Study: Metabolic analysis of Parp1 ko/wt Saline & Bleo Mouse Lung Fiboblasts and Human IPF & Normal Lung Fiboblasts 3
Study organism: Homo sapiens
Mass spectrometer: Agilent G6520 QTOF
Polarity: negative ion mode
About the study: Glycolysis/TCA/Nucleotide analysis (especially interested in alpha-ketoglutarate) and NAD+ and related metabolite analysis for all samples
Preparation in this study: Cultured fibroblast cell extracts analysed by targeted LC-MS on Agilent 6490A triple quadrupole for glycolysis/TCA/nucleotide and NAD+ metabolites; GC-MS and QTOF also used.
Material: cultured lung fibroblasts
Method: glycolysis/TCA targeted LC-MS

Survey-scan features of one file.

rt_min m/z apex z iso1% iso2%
24.26 152.937 5.6e2 - - -
24.28 285.099 1.5e3 - - -
24.28 233.923 1.3e3 - - -
24.28 194.905 9.1e2 - - -
24.28 211.927 6.9e2 - - -
24.28 306.856 5.8e2 - - -
24.31 256.235 1.1e3 - - -
24.31 276.928 9.1e2 - - -
24.31 299.001 6.7e2 - - -
24.31 505.990 6.3e2 - - -
24.31 305.025 5.6e2 - - -
24.33 171.103 7.5e2 - - -
24.33 978.971 7.0e2 - - -
24.36 313.905 7.7e2 - - -
24.38 337.897 8.4e2 - - -
24.38 129.091 5.9e2 - - -
24.40 176.983 6.4e2 - - -
24.40 287.911 6.0e2 - - -
24.41 487.286 6.6e2 - - -
24.41 1008.000 6.0e2 - - -
24.43 755.983 8.2e2 - - -
24.45 176.044 1.4e3 - - -
24.45 984.015 9.9e2 - - -
24.45 192.956 7.7e2 - - -
24.46 314.903 1.0e3 - - -
24.48 299.003 6.0e2 - - -
24.48 958.239 5.8e2 - - -
24.50 194.906 9.7e2 - - -
24.50 325.014 7.9e2 - - -
24.50 260.918 7.5e2 - - -
24.53 177.040 5.7e2 - - -
24.55 263.052 6.9e2 - - -
24.55 246.890 6.7e2 - - -
24.56 195.030 6.1e2 - - -
24.58 157.123 1.3e3 - - -
24.58 208.069 7.9e2 - - -
24.60 288.911 1.4e3 - - -
24.60 292.891 1.3e3 - - -
24.60 259.922 9.7e2 - - -
24.60 331.917 7.8e2 - - -
24.60 1005.968 7.8e2 - - -
24.60 338.986 5.8e2 - - -
24.63 332.914 1.2e3 - - -
24.63 152.937 5.6e2 - - -
24.65 233.925 1.2e3 - - -
24.65 260.917 6.3e2 - - -
24.66 338.993 7.5e2 - - -
24.66 121.031 6.1e2 - - -
24.66 176.982 5.7e2 - - -
24.68 241.215 5.7e2 - - -
24.70 116.972 7.4e2 - - -
24.70 313.908 7.3e2 - - -
24.71 978.975 6.3e2 - - -
24.73 249.037 1.4e3 - - -
24.73 214.915 6.5e2 - - -
24.75 396.863 8.2e2 - - -
24.75 856.982 7.2e2 - - -
24.76 263.049 6.0e2 - - -
24.80 785.976 1.4e3 - - -
24.83 209.934 1.1e3 - - -
24.85 233.923 9.9e2 - - -
24.85 134.892 7.1e2 - - -
24.85 132.938 6.9e2 - - -
24.85 197.038 6.3e2 - - -
24.85 380.904 6.0e2 - - -
24.86 270.935 5.8e2 - - -
24.88 984.004 1.1e3 - - -
24.88 276.931 9.9e2 - - -
24.88 246.886 7.6e2 - - -
24.88 337.899 6.4e2 - - -
24.88 214.911 5.6e2 - - -
24.88 325.014 5.6e2 - - -
24.93 191.022 1.0e3 - - -
24.93 337.895 7.7e2 - - -
24.93 1008.006 6.4e2 - - -
24.95 263.051 6.5e2 - - -
24.98 314.905 1.1e3 - - -
25.00 256.238 8.6e2 - - -
25.00 257.816 6.4e2 - - -
25.01 234.922 1.4e3 - - -
25.01 248.973 7.5e2 - - -
25.03 157.122 1.4e3 - - -
25.03 1034.989 9.2e2 - - -
25.03 246.889 7.7e2 - - -
25.05 116.969 1.2e3 - - -
25.05 306.073 1.0e3 - - -
25.05 311.909 8.4e2 - - -
25.05 785.978 7.0e2 - - -
25.06 192.958 9.9e2 - - -
25.06 709.943 6.1e2 - - -
25.06 241.215 6.0e2 - - -
25.08 191.018 1.0e3 - - -
25.08 1005.969 7.2e2 - - -
25.10 335.902 7.8e2 - - -
25.10 1063.015 7.2e2 - - -
25.13 248.969 6.5e2 - - -
25.15 288.908 1.5e3 - - -
25.16 285.098 1.3e3 - - -
25.18 299.006 7.7e2 - - -
25.18 1007.995 7.6e2 - - -
25.18 192.956 6.7e2 - - -
25.20 211.931 7.1e2 - - -
25.20 306.857 5.9e2 - - -
25.21 248.043 6.8e2 - - -
25.21 272.880 6.0e2 - - -
25.21 581.955 5.7e2 - - -
25.21 1177.238 5.6e2 - - -
25.23 256.234 9.4e2 - - -
25.23 270.934 8.0e2 - - -
25.23 1080.008 7.3e2 - - -
25.26 337.895 7.7e2 - - -
25.31 156.945 1.1e3 - - -
25.33 755.980 8.5e2 - - -
25.33 882.028 6.7e2 - - -
25.33 263.054 5.8e2 - - -
25.33 396.867 5.8e2 - - -
25.35 176.045 1.2e3 - - -
25.36 440.870 5.6e2 - - -
25.38 335.900 5.9e2 - - -
25.43 260.918 9.9e2 - - -
25.43 1034.994 7.5e2 - - -
25.45 234.920 1.1e3 - - -
25.45 305.018 6.0e2 - - -
25.46 194.904 1.0e3 - - -
25.46 160.840 6.4e2 - - -
25.48 325.014 6.0e2 - - -
25.50 292.890 1.4e3 - - -
25.50 285.098 1.3e3 - - -
25.50 132.938 5.8e2 - - -
25.53 313.905 6.4e2 - - -
25.55 134.892 8.0e2 - - -
25.56 287.911 7.5e2 - - -
25.58 856.979 6.8e2 - - -
25.58 223.021 6.1e2 - - -
25.60 984.011 1.1e3 - - -
25.60 364.888 7.7e2 - - -
25.60 299.006 6.6e2 - - -
25.60 272.879 5.6e2 - - -
25.61 260.919 7.7e2 - - -
25.61 338.893 6.7e2 - - -
25.65 331.917 8.4e2 - - -
25.68 256.237 9.7e2 - - -
25.70 209.933 1.2e3 - - -
25.70 171.135 6.8e2 - - -
25.70 338.986 5.7e2 - - -
25.71 1005.970 6.9e2 - - -
25.71 246.892 5.9e2 - - -
25.73 249.035 1.5e3 - - -
25.75 968.002 1.1e3 - - -
25.75 313.907 6.7e2 - - -
25.76 310.898 8.1e2 - - -
25.76 284.264 6.6e2 - - -
25.76 241.216 6.6e2 - - -
25.80 249.038 1.4e3 - - -
25.80 248.969 7.6e2 - - -
25.80 94.979 5.8e2 - - -
25.81 261.057 1.6e3 - - -
25.81 191.019 1.2e3 - - -
25.81 208.070 9.0e2 - - -
25.81 256.233 8.7e2 - - -
25.81 255.820 6.0e2 - - -
25.83 212.929 5.8e2 - - -
25.85 193.056 9.8e2 - - -
25.85 755.984 7.6e2 - - -
25.85 325.016 6.6e2 - - -
25.86 194.911 9.9e2 - - -
25.86 364.892 7.1e2 - - -
25.86 115.075 6.1e2 - - -
25.88 785.971 9.6e2 - - -
25.88 1034.989 8.5e2 - - -
25.88 1063.020 7.6e2 - - -
25.88 176.984 6.9e2 - - -
25.88 246.889 6.4e2 - - -
25.91 156.946 1.2e3 - - -
25.91 257.924 1.2e3 - - -
25.91 171.136 6.5e2 - - -
25.93 335.900 6.1e2 - - -
25.95 192.956 6.3e2 - - -
25.96 332.915 1.2e3 - - -
25.98 134.893 8.5e2 - - -
25.98 299.003 6.8e2 - - -
26.00 285.098 1.2e3 - - -
26.01 272.883 6.4e2 - - -
26.05 116.968 1.1e3 - - -
26.05 978.979 7.0e2 - - -
26.06 314.905 1.3e3 - - -
26.06 259.918 8.6e2 - - -
26.06 337.894 7.8e2 - - -
26.06 260.917 7.6e2 - - -
26.06 329.924 7.2e2 - - -
26.06 171.101 5.8e2 - - -
26.06 270.934 5.7e2 - - -
26.10 276.931 8.4e2 - - -
26.10 311.908 7.1e2 - - -
26.10 263.053 6.6e2 - - -
26.15 1042.031 9.8e2 - - -
26.15 284.265 6.4e2 - - -
26.16 234.922 1.4e3 - - -
26.18 984.015 1.1e3 - - -
26.18 119.135 1.1e3 - - -
